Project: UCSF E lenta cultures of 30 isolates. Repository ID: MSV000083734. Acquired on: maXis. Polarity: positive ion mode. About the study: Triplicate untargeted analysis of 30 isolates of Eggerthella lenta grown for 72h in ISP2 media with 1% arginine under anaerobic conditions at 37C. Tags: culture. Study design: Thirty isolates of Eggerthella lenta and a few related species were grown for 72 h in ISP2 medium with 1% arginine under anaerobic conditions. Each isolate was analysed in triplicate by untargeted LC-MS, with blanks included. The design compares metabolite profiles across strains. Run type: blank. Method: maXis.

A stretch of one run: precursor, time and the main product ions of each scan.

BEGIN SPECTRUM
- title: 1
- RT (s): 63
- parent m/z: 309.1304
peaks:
309.1344:1.00
122.0157:0.27
171.0139:0.17
228.9727:0.15
121.0151:0.15
307.2158:0.15
225.1186:0.14
304.1280:0.12
120.9936:0.11
149.0939:0.11
END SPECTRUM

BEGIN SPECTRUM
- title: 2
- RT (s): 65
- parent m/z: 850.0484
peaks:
808.0026:1.00
850.0544:0.16
809.0038:0.15
227.9267:0.09
675.9655:0.05
245.9371:0.05
543.9585:0.05
164.9578:0.05
248.9205:0.05
808.1077:0.04
END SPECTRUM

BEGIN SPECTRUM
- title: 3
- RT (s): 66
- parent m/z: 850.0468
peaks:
808.0014:1.00
850.0419:0.16
809.0054:0.15
675.9821:0.11
246.9190:0.08
245.9366:0.07
563.9726:0.07
228.9133:0.06
297.9317:0.06
164.9579:0.05
END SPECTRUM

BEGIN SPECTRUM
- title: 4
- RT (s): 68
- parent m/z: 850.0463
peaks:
808.0042:1.00
809.0041:0.20
850.0466:0.12
675.9785:0.06
245.9400:0.05
226.9159:0.04
227.9245:0.04
693.9992:0.04
695.9855:0.04
228.9139:0.04
END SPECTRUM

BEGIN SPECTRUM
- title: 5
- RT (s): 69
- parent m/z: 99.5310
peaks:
79.0185:1.00
87.0045:0.79
88.0222:0.69
80.9922:0.61
77.9991:0.60
88.9491:0.47
END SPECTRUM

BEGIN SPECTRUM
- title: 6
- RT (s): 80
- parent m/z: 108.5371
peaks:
96.0085:1.00
86.0046:0.80
79.0185:0.70
91.0054:0.57
106.0349:0.50
77.9973:0.49
80.0489:0.47
97.9908:0.47
99.0050:0.45
95.0124:0.42
END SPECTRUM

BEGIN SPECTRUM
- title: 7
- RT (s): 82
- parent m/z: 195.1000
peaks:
195.0992:1.00
175.0753:0.28
152.9610:0.25
123.0424:0.22
153.9625:0.22
109.9589:0.20
116.9933:0.20
109.0971:0.19
158.9803:0.19
170.8024:0.19
END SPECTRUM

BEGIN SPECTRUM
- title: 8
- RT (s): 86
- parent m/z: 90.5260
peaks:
79.0176:1.00
88.0217:0.18
87.0026:0.14
74.9729:0.07
END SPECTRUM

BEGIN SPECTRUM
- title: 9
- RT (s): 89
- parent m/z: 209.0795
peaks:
95.0877:1.00
97.9942:0.53
137.0602:0.51
153.0524:0.51
125.0599:0.49
191.0702:0.49
121.0634:0.47
123.0850:0.45
151.1150:0.45
135.1150:0.44
END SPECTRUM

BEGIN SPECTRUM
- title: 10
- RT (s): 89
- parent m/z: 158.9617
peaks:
106.9929:1.00
141.0908:0.60
97.9681:0.56
128.9527:0.48
116.9735:0.36
141.9587:0.34
101.0599:0.31
153.9556:0.26
113.9620:0.22
117.9322:0.20
END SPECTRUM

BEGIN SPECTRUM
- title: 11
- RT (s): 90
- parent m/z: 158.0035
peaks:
106.9912:1.00
116.9774:0.58
128.9506:0.47
158.0033:0.38
141.0905:0.35
135.9491:0.25
99.0805:0.18
117.9354:0.18
141.9605:0.17
101.0609:0.14
END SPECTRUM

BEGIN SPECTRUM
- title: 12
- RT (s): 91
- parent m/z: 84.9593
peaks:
84.9594:1.00
84.0803:0.11
84.0419:0.10
84.9931:0.04
END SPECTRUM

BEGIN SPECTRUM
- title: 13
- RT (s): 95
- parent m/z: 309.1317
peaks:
309.1338:1.00
137.0113:0.11
249.1053:0.10
224.1217:0.10
307.2306:0.10
153.0022:0.09
229.0786:0.08
121.0147:0.08
123.0177:0.07
223.1239:0.07
END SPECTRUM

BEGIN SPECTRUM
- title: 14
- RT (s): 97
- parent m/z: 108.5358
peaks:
81.0688:1.00
87.0029:0.44
77.9976:0.29
88.0251:0.29
98.9509:0.26
90.9475:0.21
79.0522:0.07
END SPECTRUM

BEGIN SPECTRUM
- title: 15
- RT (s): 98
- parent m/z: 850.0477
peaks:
808.0013:1.00
809.0143:0.18
675.9800:0.12
227.9264:0.11
850.0420:0.11
245.9402:0.07
247.9324:0.07
228.9070:0.06
248.9175:0.06
212.9126:0.05
END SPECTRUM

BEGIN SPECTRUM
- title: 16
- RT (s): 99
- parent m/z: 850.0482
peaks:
808.0039:1.00
675.9823:0.17
809.0079:0.16
850.0524:0.15
175.9884:0.10
317.9419:0.08
225.9322:0.08
655.9702:0.07
543.9659:0.07
563.9692:0.07
END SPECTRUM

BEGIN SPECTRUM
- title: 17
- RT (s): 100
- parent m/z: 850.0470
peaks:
807.9993:1.00
809.0001:0.19
675.9819:0.15
850.0344:0.11
227.9250:0.05
232.9248:0.05
319.9412:0.04
299.9282:0.04
246.9228:0.04
248.9184:0.04
END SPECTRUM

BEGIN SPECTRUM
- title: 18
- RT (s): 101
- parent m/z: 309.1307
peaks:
309.1326:1.00
171.0177:0.23
239.1149:0.21
241.1078:0.14
208.0197:0.14
264.9438:0.14
116.9688:0.14
307.1601:0.13
163.1106:0.13
289.1951:0.13
END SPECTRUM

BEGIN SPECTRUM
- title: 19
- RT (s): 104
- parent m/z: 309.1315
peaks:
309.1298:1.00
121.0153:0.28
123.0409:0.24
123.1145:0.22
171.0152:0.18
173.0123:0.18
138.0701:0.16
211.9975:0.16
257.2491:0.16
237.0404:0.15
END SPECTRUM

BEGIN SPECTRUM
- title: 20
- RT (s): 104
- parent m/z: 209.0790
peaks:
209.0813:1.00
149.0997:0.18
149.1389:0.18
153.0560:0.17
193.1228:0.16
143.9984:0.15
191.0691:0.15
158.0649:0.14
87.0445:0.13
184.9966:0.13
END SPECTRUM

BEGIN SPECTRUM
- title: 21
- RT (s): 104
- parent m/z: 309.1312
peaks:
309.1313:1.00
101.0586:0.10
307.2188:0.09
307.1540:0.09
211.1362:0.08
153.0016:0.08
169.0461:0.07
107.9648:0.07
174.9773:0.06
121.0146:0.06
END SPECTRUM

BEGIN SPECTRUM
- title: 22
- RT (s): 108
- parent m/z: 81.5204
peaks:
79.0172:1.00
78.9540:0.25
77.0171:0.19
75.0130:0.18
END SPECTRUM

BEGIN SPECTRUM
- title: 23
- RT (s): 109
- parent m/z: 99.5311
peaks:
88.0232:1.00
97.0275:0.54
87.0029:0.36
96.0095:0.36
79.0165:0.19
90.9887:0.13
77.9984:0.10
87.0673:0.03
END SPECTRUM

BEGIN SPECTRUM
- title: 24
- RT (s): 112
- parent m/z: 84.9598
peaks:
84.9598:1.00
85.0648:0.14
84.0421:0.05
END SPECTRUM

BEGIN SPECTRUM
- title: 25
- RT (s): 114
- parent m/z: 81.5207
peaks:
79.0175:1.00
79.0784:0.04
END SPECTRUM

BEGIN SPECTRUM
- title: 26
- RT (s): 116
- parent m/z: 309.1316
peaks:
309.1292:1.00
163.0759:0.48
223.1177:0.23
241.0199:0.21
145.0041:0.17
307.1568:0.16
139.0095:0.16
251.2420:0.16
122.0151:0.15
84.9611:0.14
END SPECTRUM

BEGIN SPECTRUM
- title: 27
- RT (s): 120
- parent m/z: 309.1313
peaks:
309.1323:1.00
121.0114:0.22
137.0084:0.18
123.0445:0.18
123.0751:0.17
249.0643:0.12
237.1059:0.12
84.9638:0.12
278.0086:0.11
93.0719:0.11
END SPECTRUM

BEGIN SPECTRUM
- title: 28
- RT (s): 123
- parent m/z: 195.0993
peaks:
195.0986:1.00
170.9707:0.42
123.0843:0.35
109.0989:0.30
152.0659:0.27
175.1161:0.24
135.0429:0.23
143.0905:0.23
139.0742:0.20
137.0998:0.18
END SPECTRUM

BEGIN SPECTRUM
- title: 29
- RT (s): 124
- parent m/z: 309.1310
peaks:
309.1338:1.00
223.1181:0.27
307.2139:0.25
121.0151:0.21
239.1143:0.18
171.0138:0.14
155.0206:0.14
278.1567:0.13
205.1178:0.13
307.1607:0.11
END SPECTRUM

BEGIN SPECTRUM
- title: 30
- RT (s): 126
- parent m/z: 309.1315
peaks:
309.1317:1.00
118.9965:0.17
166.1026:0.16
286.1087:0.14
153.0570:0.13
97.9922:0.12
307.2034:0.12
181.0833:0.11
193.0901:0.11
171.0124:0.10
END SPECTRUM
